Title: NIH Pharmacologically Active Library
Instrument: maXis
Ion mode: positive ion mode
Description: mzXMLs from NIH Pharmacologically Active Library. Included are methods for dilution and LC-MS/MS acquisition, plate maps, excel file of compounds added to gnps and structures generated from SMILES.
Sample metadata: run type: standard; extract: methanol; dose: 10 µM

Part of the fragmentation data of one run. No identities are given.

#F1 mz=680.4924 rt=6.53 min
x:162.9402; i:55
x:270.1417; i:62
x:369.2210; i:67
x:383.1319; i:100
x:431.2580; i:52
x:439.1859; i:66
x:495.2664; i:60
x:497.8703; i:56
x:516.2310; i:56
x:532.0464; i:52
x:551.3281; i:99
x:607.3970; i:97
x:608.3952; i:71
x:642.4655; i:67

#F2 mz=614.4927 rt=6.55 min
x:59.0697; i:75
x:89.0708; i:81
x:103.1005; i:64
x:133.0855; i:92
x:144.0270; i:85
x:164.0420; i:75
x:184.8848; i:70
x:197.9685; i:74
x:265.1661; i:92
x:272.2227; i:96
x:301.7937; i:68
x:303.7504; i:100
x:327.2123; i:92
x:375.1799; i:74

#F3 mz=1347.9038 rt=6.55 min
x:107.9725; i:12
x:116.1094; i:11
x:303.2164; i:11
x:362.1378; i:11
x:375.0913; i:9
x:498.4340; i:9
x:560.7201; i:10
x:685.3575; i:10
x:685.4351; i:100
x:685.7118; i:8
x:686.4343; i:52
x:687.4450; i:33
x:896.6530; i:8
x:1080.9534; i:10

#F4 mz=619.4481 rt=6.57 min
x:133.0675; i:46
x:195.9375; i:53
x:240.9519; i:51
x:261.1782; i:46
x:269.8564; i:71
x:291.2160; i:49
x:330.9450; i:52
x:343.0675; i:46
x:345.0315; i:45
x:361.1748; i:100
x:389.2527; i:45
x:393.4854; i:53
x:414.8097; i:51
x:437.2395; i:45

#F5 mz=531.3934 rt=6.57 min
x:184.8845; i:70
x:236.7961; i:73
x:251.1760; i:63
x:275.2187; i:66
x:279.1319; i:67
x:283.1632; i:72
x:306.1689; i:75
x:351.2069; i:77
x:409.7219; i:61
x:409.8307; i:72
x:411.2462; i:61
x:432.9366; i:100
x:487.3206; i:61
x:529.3537; i:86

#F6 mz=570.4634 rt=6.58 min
x:102.0943; i:88
x:103.1346; i:63
x:117.0892; i:74
x:129.9883; i:62
x:133.0860; i:62
x:164.9888; i:85
x:180.1736; i:69
x:216.1790; i:86
x:309.2111; i:100
x:311.2900; i:92
x:329.3358; i:66
x:512.2579; i:65
x:518.3391; i:62
x:568.4398; i:69

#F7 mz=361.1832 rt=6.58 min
x:93.9847; i:23
x:133.0671; i:100
x:149.0232; i:24
x:168.0089; i:22
x:171.0356; i:29
x:189.1221; i:39
x:190.1334; i:17
x:208.0371; i:18
x:218.9532; i:22
x:228.1629; i:21
x:263.0148; i:21
x:275.1031; i:21
x:311.3167; i:26
x:345.2349; i:19

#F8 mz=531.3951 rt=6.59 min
x:119.0853; i:68
x:124.8704; i:62
x:154.9955; i:65
x:184.8924; i:80
x:220.0794; i:61
x:229.9217; i:66
x:269.7515; i:65
x:322.1334; i:66
x:344.8130; i:65
x:348.2178; i:65
x:349.1863; i:100
x:399.4492; i:70
x:434.1462; i:77
x:487.3470; i:69

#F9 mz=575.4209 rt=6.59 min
x:195.7952; i:63
x:234.8581; i:68
x:238.2252; i:80
x:269.0949; i:73
x:293.9543; i:100
x:308.8665; i:76
x:348.0693; i:69
x:375.2020; i:71
x:376.3093; i:66
x:386.7158; i:69
x:393.1895; i:69
x:413.3148; i:64
x:415.8760; i:66
x:489.3388; i:68

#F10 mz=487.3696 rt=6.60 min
x:107.8916; i:97
x:122.0992; i:90
x:147.0954; i:78
x:192.0260; i:73
x:242.9267; i:60
x:254.0829; i:60
x:262.9500; i:75
x:317.7688; i:85
x:357.8997; i:60
x:377.2249; i:70
x:379.0361; i:82
x:405.2018; i:67
x:434.8348; i:100
x:484.3632; i:65

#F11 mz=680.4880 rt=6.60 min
x:229.9549; i:46
x:315.1593; i:40
x:327.0350; i:43
x:349.1916; i:50
x:383.1265; i:63
x:495.2715; i:49
x:496.2649; i:62
x:534.3102; i:42
x:541.8539; i:44
x:551.3245; i:100
x:607.3758; i:73
x:608.3887; i:46
x:663.4310; i:67
x:677.4637; i:43

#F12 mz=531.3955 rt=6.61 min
x:108.0882; i:88
x:121.1029; i:67
x:199.1207; i:65
x:202.2419; i:97
x:259.1076; i:80
x:283.0125; i:68
x:301.1366; i:70
x:349.1584; i:73
x:387.2291; i:68
x:409.1540; i:63
x:417.1153; i:68
x:439.4919; i:100
x:445.2813; i:80
x:494.7607; i:100

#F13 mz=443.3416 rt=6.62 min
x:129.9906; i:35
x:145.8982; i:44
x:204.0602; i:35
x:219.1859; i:36
x:245.7674; i:35
x:261.1428; i:35
x:271.8447; i:36
x:281.0538; i:42
x:322.1801; i:46
x:324.6570; i:52
x:352.6773; i:100
x:353.1940; i:41
x:398.1538; i:39
x:416.4855; i:55

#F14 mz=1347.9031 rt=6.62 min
x:122.1279; i:9
x:444.3494; i:11
x:493.3451; i:9
x:551.3142; i:8
x:566.8910; i:9
x:685.3145; i:11
x:685.4343; i:100
x:685.9728; i:9
x:686.3461; i:9
x:686.4356; i:50
x:687.4340; i:42
x:689.8758; i:8
x:1209.8315; i:9
x:1228.3301; i:8

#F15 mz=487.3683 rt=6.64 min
x:121.9632; i:71
x:128.9580; i:85
x:241.0726; i:68
x:253.0724; i:80
x:260.1148; i:66
x:305.1601; i:85
x:321.1845; i:73
x:330.1167; i:81
x:341.2675; i:78
x:351.1849; i:64
x:369.4231; i:100
x:385.4300; i:86
x:422.7972; i:70
x:429.4447; i:75

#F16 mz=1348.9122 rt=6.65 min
x:243.1040; i:9
x:329.2638; i:9
x:439.1877; i:10
x:474.4026; i:9
x:483.5585; i:9
x:523.0309; i:9
x:534.1318; i:9
x:535.5909; i:9
x:573.3737; i:9
x:608.4020; i:10
x:685.4343; i:84
x:686.4412; i:100
x:687.4427; i:29
x:687.5417; i:10

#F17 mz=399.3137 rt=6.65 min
x:121.0702; i:60
x:123.1154; i:77
x:127.0081; i:72
x:128.1186; i:66
x:175.0134; i:66
x:185.0931; i:60
x:191.1531; i:65
x:223.2029; i:63
x:237.0383; i:65
x:294.0299; i:83
x:307.1416; i:100
x:323.0491; i:63
x:330.2216; i:69
x:359.1818; i:71

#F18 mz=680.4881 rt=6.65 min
x:197.0956; i:31
x:203.0495; i:30
x:327.0681; i:31
x:329.9540; i:39
x:363.1761; i:31
x:383.1464; i:77
x:388.2414; i:33
x:390.7703; i:29
x:491.3627; i:39
x:494.9427; i:35
x:495.2642; i:80
x:496.2721; i:56
x:551.3329; i:100
x:677.4391; i:65

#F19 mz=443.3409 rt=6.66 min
x:208.0470; i:38
x:224.0184; i:57
x:228.2324; i:54
x:236.8117; i:39
x:259.1721; i:41
x:271.1044; i:47
x:339.7692; i:46
x:352.6749; i:100
x:353.1751; i:52
x:354.6848; i:40
x:376.1982; i:41
x:397.7494; i:37
x:407.2044; i:39
x:425.3057; i:38

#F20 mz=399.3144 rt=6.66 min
x:114.0894; i:66
x:152.1545; i:85
x:167.0714; i:64
x:168.2052; i:87
x:207.1484; i:70
x:222.9503; i:62
x:256.1275; i:64
x:261.1463; i:100
x:300.1500; i:77
x:311.2574; i:79
x:313.1775; i:55
x:341.9603; i:96
x:359.2913; i:62
x:384.1418; i:66

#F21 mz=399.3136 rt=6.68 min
x:107.9269; i:71
x:125.1376; i:75
x:129.9838; i:77
x:147.1197; i:84
x:159.0961; i:77
x:175.0044; i:88
x:212.9575; i:84
x:221.1913; i:75
x:271.1209; i:88
x:305.2190; i:71
x:348.3298; i:73
x:355.1869; i:71
x:371.1578; i:100
x:395.8698; i:89

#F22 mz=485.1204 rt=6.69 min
x:134.0912; i:67
x:211.1490; i:70
x:225.9497; i:63
x:261.8574; i:67
x:283.0461; i:63
x:308.3215; i:80
x:315.1740; i:73
x:379.2111; i:62
x:386.3642; i:100
x:392.7634; i:88
x:401.2936; i:73
x:403.2496; i:68
x:413.1333; i:72
x:485.1205; i:73

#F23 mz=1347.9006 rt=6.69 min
x:283.9509; i:5
x:311.9386; i:4
x:365.1014; i:4
x:576.9246; i:5
x:607.3881; i:5
x:638.6509; i:5
x:667.2618; i:5
x:671.6647; i:6
x:683.9816; i:6
x:685.4307; i:100
x:686.4401; i:52
x:687.4382; i:12
x:688.4348; i:10
x:1299.4847; i:5

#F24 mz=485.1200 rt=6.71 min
x:96.9228; i:79
x:121.0832; i:89
x:149.1301; i:68
x:150.0893; i:79
x:173.9055; i:81
x:203.0153; i:70
x:227.0759; i:100
x:230.8796; i:79
x:250.1015; i:77
x:261.8282; i:96
x:278.8526; i:70
x:283.0493; i:79
x:316.6808; i:83
x:482.3639; i:74

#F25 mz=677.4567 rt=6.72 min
x:241.2392; i:16
x:275.8165; i:14
x:286.2123; i:17
x:357.0270; i:15
x:383.1367; i:24
x:439.1971; i:100
x:456.2507; i:16
x:484.0789; i:17
x:495.2679; i:22
x:496.2731; i:17
x:551.3236; i:33
x:607.3771; i:31
x:621.7432; i:16
x:663.4549; i:17

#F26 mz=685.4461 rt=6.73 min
x:152.0637; i:74
x:160.9972; i:78
x:210.1873; i:75
x:292.1254; i:64
x:331.0758; i:68
x:357.8893; i:64
x:412.2361; i:71
x:440.1937; i:100
x:508.8812; i:72
x:575.1481; i:84
x:659.1232; i:72
x:672.2432; i:72
x:682.9233; i:64
x:683.4241; i:70

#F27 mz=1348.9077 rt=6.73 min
x:441.2675; i:4
x:461.3245; i:4
x:570.3801; i:3
x:664.4611; i:5
x:670.6445; i:3
x:685.4341; i:100
x:686.0555; i:3
x:686.4377; i:34
x:686.6499; i:4
x:687.4404; i:27
x:688.2520; i:4
x:688.4374; i:4
x:800.3538; i:4
x:1064.8699; i:3

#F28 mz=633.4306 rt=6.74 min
x:121.0396; i:80
x:207.0911; i:70
x:263.8292; i:67
x:301.2302; i:100
x:315.1707; i:66
x:402.2075; i:73
x:411.1418; i:83
x:469.4781; i:67
x:471.6714; i:86
x:481.5170; i:70
x:511.3311; i:69
x:516.3163; i:66
x:561.7477; i:73
x:631.4341; i:80

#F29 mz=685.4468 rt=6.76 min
x:132.1074; i:70
x:180.9815; i:78
x:184.8902; i:76
x:263.1605; i:82
x:272.1602; i:73
x:369.2244; i:65
x:439.2064; i:72
x:454.2768; i:63
x:498.2672; i:74
x:555.9325; i:68
x:565.5185; i:89
x:592.5132; i:69
x:654.3544; i:73
x:683.4326; i:100

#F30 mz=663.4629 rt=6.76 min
x:251.0436; i:12
x:327.0741; i:34
x:328.0742; i:10
x:383.1397; i:41
x:384.1430; i:21
x:439.2026; i:42
x:440.2016; i:17
x:495.2632; i:100
x:496.2674; i:30
x:497.2773; i:15
x:551.3280; i:43
x:552.3318; i:19
x:607.3862; i:13
x:608.3774; i:11

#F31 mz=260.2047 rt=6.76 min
x:91.8630; i:10
x:128.9943; i:13
x:172.1099; i:10
x:188.1028; i:12
x:203.1206; i:10
x:217.1392; i:10
x:228.1370; i:29
x:229.1515; i:16
x:230.1155; i:11
x:230.1521; i:19
x:242.1214; i:10
x:244.1669; i:100
x:245.1758; i:56
x:246.1781; i:17

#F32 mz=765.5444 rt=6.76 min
x:162.0495; i:35
x:250.1680; i:28
x:269.1152; i:35
x:303.1886; i:30
x:316.8230; i:26
x:325.8241; i:33
x:418.8534; i:27
x:523.9876; i:36
x:668.7183; i:30
x:669.7017; i:35
x:685.4397; i:100
x:686.4480; i:41
x:687.4493; i:47
x:688.4401; i:35

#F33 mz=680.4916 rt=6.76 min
x:122.0951; i:22
x:383.1387; i:33
x:439.2086; i:55
x:440.2079; i:33
x:445.6601; i:20
x:448.8548; i:21
x:495.2614; i:61
x:496.2699; i:37
x:551.3269; i:100
x:552.3266; i:21
x:607.3843; i:71
x:609.4026; i:26
x:663.4308; i:29
x:678.4485; i:33

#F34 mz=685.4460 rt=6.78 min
x:259.9478; i:75
x:281.0540; i:80
x:284.8202; i:91
x:311.1272; i:73
x:327.0751; i:84
x:374.2951; i:100
x:441.2103; i:72
x:444.8952; i:72
x:496.2514; i:94
x:564.3920; i:81
x:608.4360; i:77
x:669.5825; i:73
x:682.4388; i:75
x:683.8983; i:73

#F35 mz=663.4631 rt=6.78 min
x:307.1129; i:13
x:327.0755; i:31
x:328.0803; i:12
x:383.1399; i:65
x:384.1464; i:14
x:439.2055; i:62
x:440.2108; i:24
x:495.2654; i:100
x:496.2659; i:40
x:497.2669; i:16
x:551.3287; i:74
x:552.3230; i:25
x:607.3882; i:28
x:608.3967; i:10

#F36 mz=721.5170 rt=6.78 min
x:167.0327; i:8
x:228.0488; i:8
x:265.2111; i:8
x:383.1552; i:8
x:385.1837; i:7
x:440.2142; i:7
x:495.2626; i:14
x:497.2787; i:7
x:525.2771; i:10
x:536.5906; i:8
x:552.2963; i:7
x:555.4627; i:7
x:685.4312; i:100
x:699.9601; i:7

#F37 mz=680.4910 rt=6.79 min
x:205.1735; i:16
x:327.0729; i:17
x:383.1408; i:36
x:399.1329; i:21
x:439.2018; i:36
x:440.2106; i:29
x:495.2671; i:61
x:496.2695; i:25
x:551.3245; i:33
x:552.3276; i:30
x:607.3873; i:35
x:608.3932; i:18
x:677.4767; i:100
x:678.4841; i:50

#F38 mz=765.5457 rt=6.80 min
x:247.8719; i:23
x:263.1182; i:20
x:374.2856; i:22
x:378.9824; i:22
x:384.7385; i:31
x:438.3162; i:30
x:479.2744; i:22
x:497.7537; i:23
x:678.4545; i:22
x:685.4387; i:100
x:686.4434; i:41
x:703.4398; i:23
x:711.3749; i:25
x:746.3741; i:24

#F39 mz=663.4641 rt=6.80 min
x:147.1185; i:12
x:307.1133; i:13
x:327.0760; i:37
x:383.1385; i:96
x:384.1404; i:16
x:439.1999; i:78
x:440.2068; i:27
x:495.2629; i:100
x:496.2673; i:34
x:497.2672; i:14
x:551.3188; i:34
x:552.3333; i:25
x:553.3400; i:7
x:607.3853; i:14

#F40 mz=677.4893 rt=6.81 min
x:147.1147; i:25
x:166.9759; i:23
x:200.9559; i:22
x:322.9949; i:24
x:369.8932; i:23
x:383.1349; i:42
x:383.1414; i:54
x:384.1527; i:29
x:439.2026; i:83
x:440.2115; i:31
x:495.2641; i:100
x:551.3245; i:39
x:591.2482; i:24
x:607.3903; i:58

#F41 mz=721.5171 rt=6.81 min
x:226.9528; i:10
x:243.9547; i:11
x:246.8605; i:10
x:439.1986; i:9
x:479.7750; i:9
x:495.2766; i:15
x:514.1738; i:11
x:520.7249; i:10
x:523.1212; i:9
x:549.6841; i:10
x:685.4349; i:100
x:717.4865; i:15
x:718.8626; i:11
x:719.4550; i:11

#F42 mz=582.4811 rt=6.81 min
x:77.9880; i:21
x:102.0909; i:29
x:123.1174; i:77
x:184.8875; i:26
x:239.0954; i:18
x:311.2964; i:100
x:312.2966; i:29
x:323.2346; i:19
x:339.9043; i:26
x:368.3562; i:67
x:369.3595; i:39
x:370.3592; i:37
x:371.3453; i:18
x:394.3643; i:24

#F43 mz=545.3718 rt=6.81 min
x:132.0820; i:18
x:143.0085; i:22
x:143.0871; i:17
x:158.9603; i:15
x:209.1119; i:26
x:270.8282; i:20
x:308.8141; i:15
x:325.0406; i:22
x:352.7114; i:16
x:362.2581; i:15
x:445.1676; i:17
x:464.6510; i:19
x:503.4352; i:22
x:545.3662; i:100

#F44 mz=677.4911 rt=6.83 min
x:205.0166; i:15
x:306.1757; i:19
x:310.2814; i:15
x:383.1384; i:44
x:438.2658; i:17
x:439.2007; i:74
x:440.1988; i:27
x:495.2593; i:100
x:496.2626; i:32
x:551.3303; i:28
x:607.3920; i:32
x:637.9916; i:16
x:663.4492; i:26
x:675.3780; i:19

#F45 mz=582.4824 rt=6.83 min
x:115.0414; i:22
x:117.0095; i:22
x:123.1130; i:22
x:154.0282; i:25
x:163.9040; i:21
x:165.0731; i:23
x:171.0641; i:26
x:185.8898; i:24
x:311.3004; i:62
x:368.3538; i:100
x:369.3471; i:22
x:394.3424; i:22
x:472.4965; i:22
x:580.4144; i:22

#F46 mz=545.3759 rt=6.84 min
x:107.0889; i:58
x:109.1003; i:54
x:137.1295; i:83
x:168.1482; i:55
x:174.1391; i:62
x:182.9330; i:63
x:217.0283; i:57
x:226.2578; i:82
x:274.2519; i:55
x:276.8289; i:65
x:285.8757; i:55
x:390.7225; i:54
x:415.1703; i:72
x:430.2529; i:100

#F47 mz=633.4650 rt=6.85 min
x:132.9941; i:67
x:158.9656; i:60
x:186.0773; i:62
x:193.9424; i:66
x:216.0094; i:57
x:225.9647; i:66
x:251.1888; i:54
x:257.1349; i:68
x:291.2108; i:67
x:295.2221; i:67
x:437.2198; i:100
x:477.9769; i:61
x:522.1345; i:71
x:625.3270; i:63

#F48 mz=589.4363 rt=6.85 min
x:162.9119; i:66
x:176.0724; i:66
x:211.0970; i:55
x:393.1974; i:100
x:398.2852; i:60
x:412.7532; i:48
x:486.4469; i:68
x:514.4904; i:66
x:545.3677; i:51
x:558.1351; i:49
x:565.6221; i:51
x:584.3968; i:55
x:587.4174; i:56
x:587.8227; i:61

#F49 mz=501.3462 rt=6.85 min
x:179.8425; i:13
x:185.8845; i:10
x:214.7796; i:18
x:246.8702; i:13
x:264.0294; i:15
x:319.1865; i:12
x:375.2142; i:11
x:382.3259; i:10
x:384.0947; i:10
x:447.3672; i:15
x:455.3167; i:14
x:461.1275; i:13
x:499.4471; i:11
x:501.3429; i:100

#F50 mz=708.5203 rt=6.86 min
x:186.1234; i:45
x:298.8650; i:43
x:310.7798; i:40
x:333.7645; i:38
x:390.7977; i:38
x:408.0479; i:38
x:439.2029; i:100
x:441.2213; i:43
x:495.2631; i:59
x:496.2679; i:69
x:551.3201; i:60
x:552.3212; i:73
x:607.4034; i:56
x:661.4548; i:55

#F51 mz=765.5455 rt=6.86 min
x:98.0784; i:54
x:106.0925; i:45
x:158.9606; i:55
x:320.8563; i:51
x:375.2180; i:54
x:378.9941; i:46
x:405.8517; i:45
x:459.3854; i:63
x:550.7399; i:52
x:552.3478; i:57
x:685.4236; i:76
x:685.4412; i:100
x:686.4542; i:52
x:687.4404; i:75

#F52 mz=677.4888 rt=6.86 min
x:125.0575; i:23
x:304.9445; i:24
x:327.0733; i:46
x:383.1442; i:53
x:393.7976; i:24
x:439.2051; i:79
x:440.1939; i:43
x:495.2656; i:100
x:496.2656; i:51
x:521.1981; i:24
x:551.3235; i:65
x:552.3390; i:33
x:607.3901; i:78
x:663.4601; i:21

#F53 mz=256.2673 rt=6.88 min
x:102.0853; i:61
x:109.0672; i:77
x:116.1072; i:100
x:120.0846; i:64
x:130.0634; i:86
x:130.1247; i:75
x:135.1165; i:64
x:171.1035; i:70
x:172.1256; i:69
x:172.1685; i:78
x:174.1053; i:88
x:200.1981; i:62
x:204.8688; i:70
x:209.1239; i:77

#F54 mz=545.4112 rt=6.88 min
x:138.0636; i:72
x:155.8618; i:72
x:244.0546; i:70
x:271.0515; i:100
x:287.2171; i:81
x:303.7190; i:81
x:320.0870; i:100
x:326.1187; i:83
x:350.1787; i:72
x:369.3200; i:81
x:380.9925; i:93
x:411.3799; i:78
x:415.1670; i:93
x:523.7051; i:70

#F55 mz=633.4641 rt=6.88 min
x:117.0915; i:74
x:140.9362; i:68
x:158.9582; i:56
x:184.8901; i:63
x:194.1560; i:56
x:292.9117; i:61
x:325.9210; i:63
x:442.2506; i:100
x:495.0359; i:58
x:578.1831; i:60
x:589.4312; i:58
x:630.5093; i:63
x:631.0792; i:61
x:631.2192; i:58

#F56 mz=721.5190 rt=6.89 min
x:278.2518; i:5
x:278.9062; i:6
x:383.1296; i:5
x:391.2309; i:5
x:446.2316; i:5
x:495.2518; i:9
x:496.2602; i:5
x:537.1077; i:7
x:551.3251; i:7
x:553.3368; i:5
x:664.3081; i:5
x:682.4268; i:5
x:684.4924; i:5
x:685.4333; i:100

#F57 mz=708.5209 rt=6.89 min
x:209.0721; i:29
x:273.1526; i:30
x:284.8709; i:30
x:327.0774; i:29
x:373.1663; i:28
x:383.1477; i:33
x:439.2044; i:70
x:441.3387; i:28
x:495.2629; i:100
x:496.2680; i:52
x:607.3856; i:73
x:609.3943; i:47
x:663.9044; i:31
x:706.4663; i:31

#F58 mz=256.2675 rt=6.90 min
x:102.0903; i:29
x:116.1056; i:60
x:121.0943; i:29
x:126.1483; i:32
x:130.1315; i:29
x:135.1188; i:29
x:157.0069; i:29
x:158.1536; i:34
x:171.1113; i:38
x:184.1097; i:35
x:186.1181; i:34
x:204.8288; i:29
x:210.8832; i:31
x:256.2652; i:100

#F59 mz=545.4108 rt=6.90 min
x:170.1467; i:77
x:205.0796; i:80
x:224.8622; i:68
x:263.8388; i:71
x:320.1759; i:100
x:347.1868; i:77
x:361.7286; i:68
x:441.3343; i:87
x:448.5511; i:68
x:453.9670; i:68
x:481.4164; i:87
x:498.7536; i:73
x:538.4368; i:73
x:543.3665; i:86

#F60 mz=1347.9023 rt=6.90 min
x:207.9052; i:2
x:663.4570; i:3
x:685.4337; i:100
x:686.4388; i:48
x:687.4412; i:12

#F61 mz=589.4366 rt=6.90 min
x:107.0891; i:16
x:189.1387; i:12
x:253.0914; i:11
x:284.9077; i:10
x:339.9856; i:12
x:345.1539; i:11
x:401.9959; i:16
x:411.2748; i:12
x:428.2124; i:12
x:435.2924; i:11
x:505.3537; i:14
x:547.3812; i:11
x:576.7051; i:10
x:589.4286; i:100

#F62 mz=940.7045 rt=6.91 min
x:273.9920; i:11
x:274.1798; i:13
x:278.1600; i:12
x:301.1404; i:10
x:341.8377; i:15
x:407.0396; i:11
x:621.6993; i:12
x:685.4348; i:100
x:686.4332; i:56
x:687.4373; i:34
x:737.5649; i:14
x:748.4150; i:12
x:808.0070; i:12
x:820.9404; i:12

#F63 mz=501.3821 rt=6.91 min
x:111.0507; i:7
x:115.0694; i:5
x:163.1458; i:6
x:197.0257; i:5
x:200.1108; i:5
x:246.1922; i:6
x:269.0367; i:5
x:303.2890; i:7
x:365.1207; i:7
x:428.2742; i:5
x:463.1772; i:5
x:479.5623; i:7
x:496.0149; i:6
x:501.3755; i:100

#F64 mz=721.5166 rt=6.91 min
x:159.9710; i:7
x:243.9364; i:6
x:307.1032; i:7
x:345.8419; i:6
x:366.8188; i:6
x:368.1809; i:6
x:439.2016; i:10
x:526.3317; i:7
x:533.3778; i:6
x:551.3422; i:7
x:607.3791; i:10
x:652.3700; i:6
x:682.9258; i:6
x:685.4343; i:100

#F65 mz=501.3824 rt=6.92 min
x:99.8882; i:56
x:121.0963; i:65
x:158.9579; i:73
x:160.0815; i:79
x:205.0964; i:80
x:252.0788; i:63
x:264.0259; i:59
x:271.1854; i:54
x:301.2884; i:68
x:305.1555; i:100
x:352.8648; i:57
x:417.3154; i:59
x:468.2361; i:56
x:475.2477; i:64

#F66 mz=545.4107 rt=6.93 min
x:169.0967; i:62
x:191.1694; i:63
x:211.0881; i:63
x:244.1661; i:72
x:250.1234; i:52
x:267.1494; i:63
x:412.2556; i:75
x:413.9096; i:72
x:414.8176; i:100
x:457.3438; i:70
x:483.3609; i:73
x:500.4567; i:50
x:506.3512; i:53
x:529.4862; i:63

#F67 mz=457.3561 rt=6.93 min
x:110.8828; i:75
x:165.8796; i:69
x:178.0984; i:62
x:194.9330; i:59
x:244.1848; i:69
x:249.1266; i:57
x:249.7773; i:66
x:251.0907; i:72
x:258.1665; i:66
x:261.1137; i:77
x:263.1567; i:100
x:302.0558; i:90
x:414.2219; i:77
x:422.8335; i:62

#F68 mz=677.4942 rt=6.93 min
x:110.1192; i:18
x:182.8872; i:15
x:270.1049; i:18
x:327.0748; i:27
x:357.1510; i:17
x:383.1428; i:33
x:439.1989; i:100
x:441.2918; i:16
x:495.2643; i:92
x:496.2620; i:42
x:551.3323; i:66
x:552.3110; i:25
x:607.3917; i:69
x:608.3940; i:32

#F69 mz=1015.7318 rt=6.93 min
x:286.8557; i:6
x:303.2296; i:7
x:354.2982; i:6
x:355.2524; i:8
x:355.2756; i:16
x:540.5763; i:6
x:543.6348; i:6
x:644.6043; i:6
x:684.7516; i:6
x:685.4317; i:100
x:686.4319; i:36
x:687.4427; i:11
x:688.4011; i:8
x:703.4365; i:6

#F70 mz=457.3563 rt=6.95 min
x:105.8527; i:85
x:158.0934; i:72
x:159.1135; i:93
x:186.0825; i:72
x:189.1713; i:77
x:200.0317; i:72
x:261.1299; i:100
x:265.1494; i:73
x:276.0943; i:100
x:293.1327; i:77
x:297.9056; i:77
x:350.0143; i:83
x:370.2188; i:75
x:434.2668; i:73

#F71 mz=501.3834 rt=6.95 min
x:135.1184; i:82
x:137.9091; i:65
x:159.9381; i:61
x:231.0581; i:70
x:233.1503; i:63
x:274.1828; i:68
x:327.1901; i:74
x:369.2123; i:61
x:412.3042; i:60
x:423.2593; i:70
x:458.4982; i:84
x:474.2721; i:100
x:480.3073; i:79
x:498.9709; i:72

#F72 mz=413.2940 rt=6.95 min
x:95.0916; i:83
x:117.0719; i:64
x:141.8945; i:64
x:147.1200; i:66
x:148.1159; i:69
x:180.1762; i:80
x:269.0165; i:69
x:293.1055; i:61
x:305.0381; i:69
x:311.0989; i:100
x:313.1997; i:80
x:357.9641; i:67
x:388.1226; i:92
x:397.3520; i:66

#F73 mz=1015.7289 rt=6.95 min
x:105.9592; i:12
x:159.1161; i:8
x:236.0035; i:8
x:262.1182; i:8
x:336.2997; i:10
x:351.1733; i:8
x:357.2001; i:9
x:380.2736; i:9
x:516.7633; i:8
x:684.4341; i:9
x:685.4317; i:100
x:686.4369; i:83
x:687.4260; i:19
x:687.4537; i:21

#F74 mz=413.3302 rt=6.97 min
x:148.1196; i:87
x:151.1568; i:100
x:169.0891; i:81
x:173.0222; i:73
x:173.9056; i:76
x:208.1290; i:75
x:218.1089; i:89
x:223.1284; i:84
x:269.0254; i:90
x:293.0614; i:76
x:349.1252; i:89
x:371.2154; i:71
x:377.9874; i:73
x:378.9127; i:70

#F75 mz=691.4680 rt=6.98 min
x:97.0816; i:19
x:245.1159; i:26
x:266.0318; i:18
x:294.8768; i:21
x:342.8871; i:19
x:495.3323; i:19
x:546.7629; i:17
x:599.3585; i:16
x:646.4543; i:18
x:665.9618; i:16
x:687.4319; i:54
x:688.1678; i:16
x:688.4433; i:77
x:691.4602; i:100

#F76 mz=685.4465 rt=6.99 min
x:218.1559; i:40
x:233.9109; i:44
x:325.0805; i:40
x:356.9822; i:39
x:384.1414; i:41
x:440.2074; i:49
x:441.2088; i:40
x:496.2694; i:50
x:497.2694; i:100
x:528.5621; i:39
x:552.3279; i:51
x:553.3160; i:78
x:583.3100; i:41
x:683.4172; i:46

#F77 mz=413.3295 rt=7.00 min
x:68.0842; i:89
x:129.9975; i:68
x:163.1508; i:100
x:176.1464; i:85
x:194.9527; i:61
x:206.8161; i:68
x:249.0766; i:65
x:251.1193; i:65
x:252.0128; i:77
x:305.0314; i:76
x:325.2600; i:79
x:341.1645; i:71
x:368.8838; i:79
x:401.3974; i:63

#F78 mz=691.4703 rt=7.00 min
x:158.9581; i:32
x:191.0210; i:24
x:301.1333; i:30
x:307.0996; i:26
x:496.4359; i:27
x:551.3333; i:27
x:552.3432; i:26
x:605.4305; i:27
x:622.4238; i:26
x:639.3504; i:24
x:646.5419; i:28
x:687.4312; i:93
x:688.4453; i:100
x:689.4399; i:37

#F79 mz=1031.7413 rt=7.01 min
x:117.0914; i:10
x:290.8102; i:9
x:304.8263; i:12
x:321.8518; i:11
x:365.1244; i:11
x:366.1443; i:10
x:368.2366; i:10
x:369.2592; i:64
x:369.2948; i:100
x:370.2597; i:15
x:370.3052; i:17
x:373.1814; i:9
x:685.4282; i:14
x:756.5214; i:12

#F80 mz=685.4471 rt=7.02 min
x:84.0129; i:71
x:366.9026; i:81
x:377.2448; i:75
x:384.1386; i:100
x:395.7907; i:73
x:440.2070; i:100
x:496.2765; i:84
x:497.2598; i:78
x:519.5954; i:83
x:552.3160; i:74
x:553.3250; i:97
x:608.3895; i:87
x:609.3774; i:84
x:671.9642; i:90

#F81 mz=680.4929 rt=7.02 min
x:327.0777; i:22
x:383.1400; i:55
x:384.1465; i:14
x:439.2007; i:76
x:440.2041; i:32
x:495.2631; i:100
x:496.2661; i:65
x:497.2801; i:15
x:551.3239; i:82
x:552.3302; i:65
x:607.3885; i:74
x:608.3873; i:30
x:609.3901; i:14
x:664.4572; i:17

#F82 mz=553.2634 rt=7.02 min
x:121.0089; i:62
x:131.0753; i:45
x:162.1001; i:45
x:163.1432; i:45
x:223.8843; i:47
x:253.0660; i:45
x:285.0017; i:46
x:287.1123; i:43
x:369.8860; i:54
x:419.1707; i:100
x:466.4124; i:44
x:524.7939; i:46
x:549.3303; i:57
x:551.3484; i:46

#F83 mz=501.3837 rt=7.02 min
x:133.0997; i:96
x:158.9656; i:85
x:184.8879; i:80
x:234.8616; i:91
x:235.1300; i:87
x:258.0677; i:73
x:282.9458; i:100
x:314.6690; i:78
x:318.3337; i:87
x:331.2169; i:91
x:353.2579; i:73
x:423.7512; i:71
x:467.8233; i:84
x:496.2896; i:75

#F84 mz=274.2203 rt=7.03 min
x:96.0997; i:6
x:122.9344; i:6
x:172.2012; i:6
x:217.1411; i:7
x:230.1514; i:12
x:231.1006; i:6
x:242.1554; i:7
x:243.1573; i:7
x:244.1722; i:9
x:245.1751; i:17
x:249.1363; i:8
x:258.1842; i:96
x:259.1906; i:50
x:274.2175; i:100

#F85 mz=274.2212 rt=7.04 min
x:107.0767; i:8
x:164.1157; i:8
x:186.0853; i:8
x:188.1163; i:8
x:188.9634; i:7
x:231.1629; i:8
x:232.1657; i:13
x:243.1548; i:27
x:244.1653; i:30
x:244.8448; i:8
x:258.1839; i:100
x:258.2356; i:8
x:259.1892; i:60
x:267.8039; i:8

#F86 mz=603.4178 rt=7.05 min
x:121.1052; i:76
x:144.0841; i:66
x:179.1705; i:68
x:227.8024; i:64
x:233.0805; i:68
x:277.1537; i:85
x:278.8428; i:71
x:327.3811; i:66
x:377.2254; i:100
x:389.2528; i:63
x:557.4909; i:71
x:558.2948; i:86
x:598.0532; i:68
x:601.6605; i:75

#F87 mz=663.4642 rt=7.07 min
x:251.0459; i:10
x:307.1089; i:9
x:327.0777; i:43
x:328.0807; i:5
x:383.1396; i:68
x:384.1427; i:15
x:439.2033; i:100
x:440.2059; i:29
x:495.2658; i:79
x:496.2677; i:34
x:497.2672; i:7
x:551.3268; i:37
x:552.3298; i:10
x:607.3857; i:8

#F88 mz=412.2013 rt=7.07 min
x:114.9712; i:25
x:117.0721; i:33
x:134.9338; i:33
x:134.9619; i:32
x:147.1176; i:32
x:160.8785; i:30
x:175.1599; i:25
x:177.1623; i:34
x:251.0312; i:27
x:293.0684; i:26
x:305.0487; i:27
x:355.1985; i:26
x:399.0723; i:27
x:412.2000; i:100

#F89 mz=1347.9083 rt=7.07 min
x:664.4562; i:2
x:685.4354; i:100
x:686.4385; i:44
x:687.4428; i:14

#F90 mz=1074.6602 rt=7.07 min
x:412.1946; i:100
x:413.1991; i:22
x:413.3236; i:19
x:414.1940; i:12
x:414.3269; i:9
x:415.1879; i:3
x:685.4244; i:7
x:686.4324; i:4

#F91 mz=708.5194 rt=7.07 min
x:184.1737; i:21
x:305.1671; i:25
x:383.1314; i:41
x:396.2900; i:25
x:439.2021; i:100
x:440.2080; i:33
x:495.2649; i:79
x:496.2658; i:45
x:551.3258; i:64
x:607.3780; i:39
x:608.3776; i:31
x:608.4109; i:34
x:663.4699; i:32
x:664.4554; i:37
